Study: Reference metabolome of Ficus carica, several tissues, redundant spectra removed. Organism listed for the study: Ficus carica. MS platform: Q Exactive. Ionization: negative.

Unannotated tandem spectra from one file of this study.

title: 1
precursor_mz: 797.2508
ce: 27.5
mz: [105.0346,133.0295,177.0192,178.0226,797.2505]
intensity: [49,104,1000,51,181]

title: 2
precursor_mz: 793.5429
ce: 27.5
mz: [61.9883]
intensity: [1000]

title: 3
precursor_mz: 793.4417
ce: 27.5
mz: [61.9884,71.0138,78.9858,79.9574,80.9652,87.0083,94.9809,106.9805,122.9759,134.9757,136.9907,148.9913,152.9863,164.9864,206.9954,225.0074,283.2628,793.4339]
intensity: [227,115,90,190,1000,48,222,38,58,71,32,80,66,196,44,286,42,871]

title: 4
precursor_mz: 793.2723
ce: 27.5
mz: [61.9882,70.0543,172.0015,460.1893,461.1975,475.2135,519.2018,621.2714,622.2750]
intensity: [33,32,63,116,98,59,121,1000,217]

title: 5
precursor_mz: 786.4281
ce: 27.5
mz: [61.9883]
intensity: [1000]

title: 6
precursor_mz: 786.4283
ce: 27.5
mz: [61.9883,183.1390,277.2177,723.4322,724.4357]
intensity: [1000,165,57,212,46]

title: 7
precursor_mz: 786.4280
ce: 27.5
mz: [61.9883]
intensity: [1000]

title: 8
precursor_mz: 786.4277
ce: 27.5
mz: [61.9883,183.1389,277.2169,723.4320,724.4362]
intensity: [1000,140,183,297,76]

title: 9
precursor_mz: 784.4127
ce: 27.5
mz: [61.9883]
intensity: [1000]

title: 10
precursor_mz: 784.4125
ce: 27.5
mz: [61.9883]
intensity: [1000]

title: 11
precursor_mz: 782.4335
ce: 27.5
mz: [61.9883]
intensity: [1000]

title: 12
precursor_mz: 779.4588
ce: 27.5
mz: [59.0138,61.9884,71.0138,195.1392,205.1230,223.1339,224.1377,235.0822,253.0930,277.2173,278.2206,459.2242]
intensity: [175,76,33,66,78,718,51,50,110,1000,96,88]
